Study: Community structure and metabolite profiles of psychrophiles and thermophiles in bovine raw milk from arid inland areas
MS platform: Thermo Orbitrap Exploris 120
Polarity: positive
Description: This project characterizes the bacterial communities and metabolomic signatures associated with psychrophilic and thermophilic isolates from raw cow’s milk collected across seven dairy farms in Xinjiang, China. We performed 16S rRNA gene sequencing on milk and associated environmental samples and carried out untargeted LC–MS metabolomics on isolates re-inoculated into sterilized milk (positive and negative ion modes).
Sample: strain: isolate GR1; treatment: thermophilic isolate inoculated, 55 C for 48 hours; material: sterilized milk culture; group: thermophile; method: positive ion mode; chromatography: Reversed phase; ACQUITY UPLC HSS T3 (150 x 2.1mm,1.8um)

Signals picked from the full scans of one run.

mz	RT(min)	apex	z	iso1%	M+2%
513.810	3.82	1.6e5	2	77	-
328.454	3.82	9.1e4	-	-	-
403.930	3.82	6.8e4	-	-	-
317.448	3.82	6.1e4	-	-	-
476.308	3.82	3.1e5	1	25	-
317.197	3.82	7.6e4	2	35	-
605.391	3.82	6.6e4	2	74	-
437.269	3.82	6.1e4	-	-	-
481.264	3.82	4.2e4	-	-	-
459.282	3.83	6.1e4	-	-	-
328.202	3.83	1.9e5	3	35	-
111.117	3.84	2.2e5	1	8	-
357.552	3.84	8.2e4	3	68	-
655.400	3.84	5.1e4	2	71	-
535.824	3.84	4.1e4	2	76	-
996.604	3.84	5.4e4	1	62	-
491.797	3.84	4.2e4	2	57	-
183.092	3.84	4.0e4	-	-	-
328.705	3.85	7.0e4	-	-	-
422.594	3.85	3.8e4	3	80	-
437.603	3.85	5.8e4	-	-	-
404.265	3.85	4.8e4	3	49	-
460.256	3.86	2.0e5	1	24	-
311.207	3.86	5.1e4	-	-	-
427.265	3.86	5.1e4	-	-	-
328.234	3.86	4.7e4	-	-	-
339.210	3.86	4.3e4	-	-	-
314.176	3.87	2.7e5	1	20	-
743.434	3.87	4.9e4	-	-	-
640.896	3.87	4.1e4	2	76	-
347.882	3.88	4.8e4	-	-	-
520.818	3.88	3.9e4	2	42	-
170.118	3.89	1.2e5	-	-	-
237.170	3.89	1.2e5	1	15	-
520.334	3.89	2.7e5	1	24	5
259.152	3.89	1.7e5	1	13	-
320.701	3.89	1.2e5	2	34	-
503.307	3.89	4.9e4	-	-	-
220.110	3.89	4.1e4	-	-	-
210.111	3.89	3.8e4	-	-	-
